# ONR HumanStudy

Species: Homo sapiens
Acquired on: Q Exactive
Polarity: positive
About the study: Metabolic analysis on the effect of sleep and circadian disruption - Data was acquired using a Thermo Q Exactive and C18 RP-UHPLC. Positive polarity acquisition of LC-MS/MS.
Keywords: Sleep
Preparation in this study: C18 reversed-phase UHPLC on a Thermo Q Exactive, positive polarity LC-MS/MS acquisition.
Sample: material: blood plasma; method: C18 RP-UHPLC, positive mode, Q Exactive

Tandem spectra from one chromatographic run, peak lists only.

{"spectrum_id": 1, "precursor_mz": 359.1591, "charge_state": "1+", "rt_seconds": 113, "peaks": [[282.1115, 1000], [283.1146, 247], [285.1222, 238], [266.1172, 182], [359.1606, 179], [267.1125, 169], [296.1318, 109], [264.1053, 71], [310.1112, 62], [286.1320, 56], [324.1271, 55], [282.0826, 48], [222.0937, 40]]}

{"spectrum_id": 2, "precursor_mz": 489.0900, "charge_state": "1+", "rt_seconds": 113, "peaks": [[301.0718, 1000], [279.0902, 348], [204.0436, 164], [302.0746, 154], [156.0112, 68], [124.0869, 56], [280.0931, 52], [301.0399, 48], [102.0912, 46], [146.0692, 41], [303.0686, 33]]}

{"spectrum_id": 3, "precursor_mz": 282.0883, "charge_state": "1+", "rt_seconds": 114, "peaks": [[206.0388, 1000], [124.0869, 669], [158.0065, 468], [282.0890, 439], [108.0443, 310], [207.0425, 248], [125.0906, 202], [92.0493, 133], [205.0466, 117], [159.0100, 107], [109.0477, 92], [213.1131, 68], [204.0435, 66], [157.0147, 60], [122.0712, 49], [93.0527, 39], [68.0496, 38], [110.0598, 38], [214.1164, 36], [208.0419, 31]]}

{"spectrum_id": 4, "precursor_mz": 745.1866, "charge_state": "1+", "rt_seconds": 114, "peaks": [[279.0901, 1000], [204.0436, 302], [280.0928, 140], [156.0112, 104], [124.0869, 99], [281.0861, 32]]}

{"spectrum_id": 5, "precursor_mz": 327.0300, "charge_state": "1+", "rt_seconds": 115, "peaks": [[262.9889, 1000], [199.0278, 848], [280.9992, 833], [181.0171, 418], [286.0048, 186], [244.9785, 139], [217.0385, 124], [304.0150, 121], [282.0076, 86], [263.9967, 81], [200.0311, 66], [206.0114, 64], [163.0085, 55], [224.0250, 49], [201.0463, 49], [183.0349, 47], [299.0135, 46], [283.0018, 46], [262.9626, 46], [305.0181, 42], [264.9916, 35], [182.0228, 34], [287.0095, 32]]}

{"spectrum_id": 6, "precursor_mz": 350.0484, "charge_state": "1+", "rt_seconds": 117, "peaks": [[262.9888, 1000], [280.9992, 915], [199.0277, 711], [181.0169, 321], [286.0042, 227], [304.0147, 179], [244.9781, 128], [217.0380, 111], [263.9926, 90], [282.0068, 76], [200.0335, 61], [308.9707, 52], [262.9628, 46], [299.0137, 45], [267.9975, 43], [163.0079, 38], [264.9874, 30]]}

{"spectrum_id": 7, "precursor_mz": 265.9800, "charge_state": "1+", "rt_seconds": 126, "peaks": [[223.9704, 1000], [225.9684, 578], [117.0573, 507], [143.0729, 347], [265.9807, 306], [224.9736, 160], [220.9100, 90], [209.1178, 80], [195.9779, 49], [187.0650, 43], [223.9502, 40], [83.0860, 39], [145.0534, 38], [57.0707, 32], [123.1175, 30]]}

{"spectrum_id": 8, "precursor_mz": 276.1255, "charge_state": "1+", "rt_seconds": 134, "peaks": [[213.9226, 1000], [276.1255, 369], [231.9327, 262], [236.9384, 204], [132.0112, 136], [212.1112, 120], [201.9229, 110], [183.9149, 105], [55.9352, 93], [258.1194, 86], [254.9138, 78], [234.9543, 72], [230.1240, 71], [154.1245, 66], [136.0769, 54], [203.9398, 51], [86.0063, 37], [169.9341, 37], [195.0856, 36], [172.1345, 35], [97.0112, 35], [93.0702, 34], [109.1024, 34], [123.1175, 32], [211.9295, 31]]}

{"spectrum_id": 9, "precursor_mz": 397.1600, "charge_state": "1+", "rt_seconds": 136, "peaks": [[397.1596, 1000], [361.1828, 43], [337.2087, 7], [86.0968, 6]]}

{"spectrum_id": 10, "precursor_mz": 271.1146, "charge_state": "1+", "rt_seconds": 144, "peaks": [[271.1144, 1000], [123.1167, 7], [202.1075, 6], [81.0705, 6]]}

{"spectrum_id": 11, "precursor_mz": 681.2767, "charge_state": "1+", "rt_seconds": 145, "peaks": [[152.0705, 1000], [285.1224, 796], [429.1651, 740], [267.1119, 359], [224.1066, 278], [286.1271, 219], [430.1674, 198], [284.1264, 145], [411.1555, 141], [301.1532, 132], [266.1178, 114], [153.0740, 102], [101.0243, 76], [225.1081, 71], [383.1649, 62], [102.0559, 60], [268.1198, 58], [348.1276, 53], [376.1225, 53], [299.1387, 39], [347.1443, 32], [283.1458, 31], [365.1534, 31], [124.0770, 31]]}

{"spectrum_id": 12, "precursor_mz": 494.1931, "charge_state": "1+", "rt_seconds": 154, "peaks": [[494.1916, 1000], [299.1068, 776], [347.1592, 502], [315.1326, 407], [273.1275, 315], [462.1744, 262], [253.0989, 177], [329.1521, 172], [203.0730, 128], [313.1207, 128], [300.1082, 103], [148.0406, 100], [331.1322, 97], [184.0750, 85], [316.1381, 76], [146.0611, 76], [287.1418, 71], [465.0345, 66], [483.8613, 65], [55.0550, 61], [249.0449, 53], [88.9697, 50]]}

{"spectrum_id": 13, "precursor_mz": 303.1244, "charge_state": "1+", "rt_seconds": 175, "peaks": [[242.0996, 1000], [284.1099, 819], [241.0959, 381], [243.1070, 363], [285.1159, 313], [257.1285, 305], [180.1017, 293], [256.1156, 288], [227.0774, 264], [230.1033, 160], [123.1180, 154], [81.0706, 129], [202.1101, 120], [212.9539, 114], [214.1083, 109], [194.9424, 92], [263.9059, 83], [229.1000, 65], [124.0768, 64], [231.1046, 58], [228.0831, 51], [241.0457, 48], [102.0921, 48], [58.0659, 45], [226.0739, 41], [217.9583, 39], [258.1353, 36], [86.0969, 35], [140.1451, 35], [188.0413, 32], [228.1223, 32], [182.1310, 30]]}

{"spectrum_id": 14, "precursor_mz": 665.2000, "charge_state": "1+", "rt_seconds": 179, "peaks": [[333.0619, 1000], [334.0644, 142], [355.1256, 103], [323.0995, 88], [355.0440, 73], [335.0594, 31]]}

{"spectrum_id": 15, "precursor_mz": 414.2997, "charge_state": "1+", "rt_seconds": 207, "peaks": [[76.0394, 1000], [339.2678, 433], [321.2566, 425], [158.0809, 343], [135.1167, 291], [161.1324, 289], [107.0854, 273], [147.1166, 265], [81.0699, 256], [175.1479, 253], [121.1012, 231], [201.1638, 229], [215.1792, 222], [149.1325, 221], [159.1167, 205], [95.0854, 193], [93.0699, 172], [133.1012, 164], [145.1029, 152], [177.1275, 152], [340.2713, 151], [123.1166, 134], [187.1481, 133], [109.1013, 130], [119.0854, 129], [189.1636, 124], [105.0700, 124], [85.0648, 124], [322.2610, 116], [173.1324, 113], [211.1481, 112], [199.1482, 109], [213.1638, 104], [163.1504, 103], [142.9385, 95], [163.1118, 94]]}

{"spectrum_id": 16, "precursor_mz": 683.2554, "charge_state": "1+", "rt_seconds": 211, "peaks": [[190.0864, 1000], [315.1013, 773], [333.1440, 521], [317.1127, 437], [188.0704, 404], [461.1540, 350], [148.0755, 303], [299.1061, 251], [315.1377, 250], [271.1116, 249], [205.1006, 247], [231.1159, 226], [162.0932, 221], [172.0779, 218], [511.2069, 217], [229.1000, 192], [462.1688, 183], [191.0845, 181], [443.1510, 174], [233.0948, 159], [529.2181, 147], [216.1040, 84], [187.0882, 84], [341.1181, 83], [512.2055, 83], [467.2148, 81], [318.1200, 80], [316.1042, 75], [206.1034, 75], [101.0241, 72], [243.1137, 70], [299.1401, 70], [199.0884, 69], [207.1152, 69], [334.1516, 64], [587.2256, 62]]}

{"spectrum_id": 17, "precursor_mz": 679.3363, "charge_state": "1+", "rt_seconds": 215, "peaks": [[192.1017, 1000], [301.1540, 449], [204.1052, 190], [166.0885, 181], [184.0764, 173], [124.0772, 170], [193.1079, 157], [317.1911, 152], [389.1778, 150], [264.0903, 137], [220.0997, 132], [302.1615, 126], [343.1676, 98], [327.1740, 50], [492.2584, 48], [291.1739, 43], [475.1795, 42], [344.1694, 37], [671.2723, 37], [89.0602, 36], [194.1193, 35], [192.8346, 35], [457.7505, 32], [86.0970, 32], [391.0185, 32], [653.9039, 31], [264.0640, 31]]}

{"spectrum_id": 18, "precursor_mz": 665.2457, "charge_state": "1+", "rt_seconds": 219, "peaks": [[188.0706, 1000], [315.1379, 753], [315.1008, 594], [233.0914, 330], [333.1068, 204], [269.0923, 186], [316.1417, 140], [189.0748, 122], [187.0868, 105], [316.1038, 95], [160.0775, 86], [184.0760, 86], [291.1018, 83], [101.0243, 80], [232.0872, 79], [443.1523, 72], [205.1003, 65], [215.0834, 60], [234.0982, 56], [162.0567, 56], [297.0903, 50], [172.0773, 47], [146.0615, 32], [334.1149, 30], [425.1410, 30]]}

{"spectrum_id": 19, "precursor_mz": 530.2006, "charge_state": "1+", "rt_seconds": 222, "peaks": [[443.1408, 1000], [172.9427, 447], [425.1303, 377], [190.9533, 365], [195.9588, 310], [444.1439, 267], [213.9692, 250], [407.1189, 153], [154.9320, 126], [426.1339, 98], [345.1731, 95], [445.1409, 80], [327.1620, 74], [363.1839, 68], [466.1564, 44], [56.9653, 41], [484.1655, 40], [408.1314, 35], [448.1443, 31]]}

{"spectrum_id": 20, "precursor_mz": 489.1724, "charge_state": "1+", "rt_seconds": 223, "peaks": [[443.1409, 1000], [425.1295, 411], [444.1443, 225], [172.9427, 220], [190.9534, 193], [202.1080, 155], [407.1255, 144], [123.1181, 133], [327.1681, 123], [345.1794, 117], [363.1904, 102], [195.9615, 100], [213.9721, 90], [154.9340, 87], [81.0702, 51], [426.1397, 45], [253.1976, 42], [445.1462, 42], [84.0812, 31], [407.0727, 30]]}

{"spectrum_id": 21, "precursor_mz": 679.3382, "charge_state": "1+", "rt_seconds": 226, "peaks": [[192.1016, 1000], [184.0759, 426], [301.1588, 339], [317.1885, 143], [264.0874, 130], [166.0869, 108], [389.1761, 93], [299.1410, 82], [389.7191, 80], [343.1679, 79], [301.1259, 78], [55.0184, 63]]}

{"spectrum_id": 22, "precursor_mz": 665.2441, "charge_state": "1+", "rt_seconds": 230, "peaks": [[315.1380, 1000], [315.1008, 923], [188.0706, 853], [233.0918, 486], [333.1072, 316], [443.1454, 302], [511.1989, 281], [205.0970, 277], [316.1418, 240], [316.1045, 201], [269.0914, 195], [172.0757, 173], [187.0864, 159], [529.2061, 144], [101.0233, 140], [215.0811, 132], [291.0959, 131], [162.0552, 123], [232.0835, 121], [189.0742, 120], [184.0734, 106], [229.0969, 96], [425.1411, 91], [160.0779, 84], [512.2107, 81], [234.0977, 74], [315.0630, 74], [341.1187, 71], [528.2114, 63], [530.2210, 61], [189.1052, 57], [467.2163, 57], [241.1004, 56], [444.1569, 54], [287.1425, 51], [162.0798, 49]]}

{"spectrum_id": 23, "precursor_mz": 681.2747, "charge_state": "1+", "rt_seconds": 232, "peaks": [[299.1378, 1000], [300.1414, 303], [429.1652, 284], [152.0705, 271], [301.1508, 95], [411.1635, 77], [430.1778, 63], [299.1066, 62], [184.0758, 55]]}

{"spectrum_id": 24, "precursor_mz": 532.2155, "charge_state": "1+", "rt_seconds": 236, "peaks": [[172.9426, 1000], [445.1564, 953], [195.9586, 929], [190.9531, 782], [213.9691, 748], [427.1455, 403], [154.9319, 280], [446.1597, 247], [415.3028, 199], [486.1833, 144], [347.1889, 118], [428.1487, 99], [365.1995, 96], [414.2998, 72], [409.1343, 71], [416.3065, 70], [136.9232, 69], [468.1736, 64], [218.9781, 54], [56.9651, 54], [177.9478, 52], [76.0394, 51], [487.1894, 50], [447.1559, 50], [329.1833, 42], [445.0990, 39], [322.2658, 37], [340.2776, 36], [208.9667, 36], [197.9573, 35], [81.0706, 34]]}

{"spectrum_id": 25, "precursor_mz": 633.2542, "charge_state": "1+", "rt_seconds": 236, "peaks": [[299.1378, 1000], [300.1408, 189], [89.0596, 146], [427.1582, 96], [133.0872, 80], [299.1054, 68], [429.1696, 43], [73.0289, 39], [184.0753, 36], [327.1372, 35], [85.0289, 35]]}

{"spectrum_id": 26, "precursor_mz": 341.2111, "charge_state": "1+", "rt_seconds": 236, "peaks": [[85.0284, 1000], [93.0698, 847], [121.1011, 690], [95.0854, 668], [135.1169, 653], [81.0699, 641], [341.2161, 605], [107.0854, 481], [79.0543, 456], [133.0648, 435], [147.0804, 409], [151.0389, 364], [67.0545, 353], [323.1998, 285], [105.0699, 284], [119.0856, 261], [91.0541, 252], [184.0759, 247], [131.0855, 240], [145.0649, 228], [191.0701, 228], [109.1010, 225], [133.1011, 224], [107.0492, 215], [149.1344, 209], [86.0965, 197], [159.1165, 184], [147.1168, 182], [161.0959, 165], [121.0649, 155], [60.0816, 153], [123.1181, 148], [253.1490, 145], [145.1031, 143], [159.0823, 142], [161.1342, 141]]}

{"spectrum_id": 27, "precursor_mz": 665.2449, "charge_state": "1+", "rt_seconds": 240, "peaks": [[315.1011, 1000], [315.1379, 791], [188.0706, 563], [233.0919, 425], [333.1065, 191], [316.1048, 179], [205.0970, 176], [101.0235, 175], [316.1419, 170], [529.2079, 158], [511.1984, 157], [229.0972, 150], [162.0570, 149], [184.0732, 131], [269.0959, 130], [291.1016, 129], [232.0879, 114], [215.0844, 112], [172.0778, 111], [341.1179, 104], [241.1010, 93], [187.0893, 86], [231.1164, 84], [528.2123, 79], [255.1146, 70], [234.0969, 66], [315.0631, 60], [161.0722, 46], [297.0919, 43], [512.2048, 41], [443.1486, 41], [334.1127, 41], [287.1414, 40], [297.1268, 39], [189.0762, 39], [160.0768, 38]]}

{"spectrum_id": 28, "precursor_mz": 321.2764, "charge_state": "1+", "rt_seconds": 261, "peaks": [[209.1508, 1000], [321.2760, 738], [184.0733, 243], [210.1542, 141], [110.0712, 97], [86.0963, 79], [156.0784, 62], [95.0865, 47], [81.0706, 44], [125.0011, 43], [123.1182, 42], [57.0707, 39], [58.0658, 34]]}

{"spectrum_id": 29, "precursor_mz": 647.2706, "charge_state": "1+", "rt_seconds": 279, "peaks": [[299.1379, 1000], [184.0733, 358], [300.1407, 149], [255.1158, 65], [299.1057, 56], [264.2719, 56], [86.0971, 54], [315.1020, 51], [188.0731, 50], [205.0992, 49], [115.0398, 47], [271.1478, 46], [441.1691, 35]]}

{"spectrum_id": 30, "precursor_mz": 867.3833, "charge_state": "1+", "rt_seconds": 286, "peaks": [[437.1933, 1000], [453.1803, 738], [438.1968, 277], [454.1842, 199], [455.1797, 48]]}
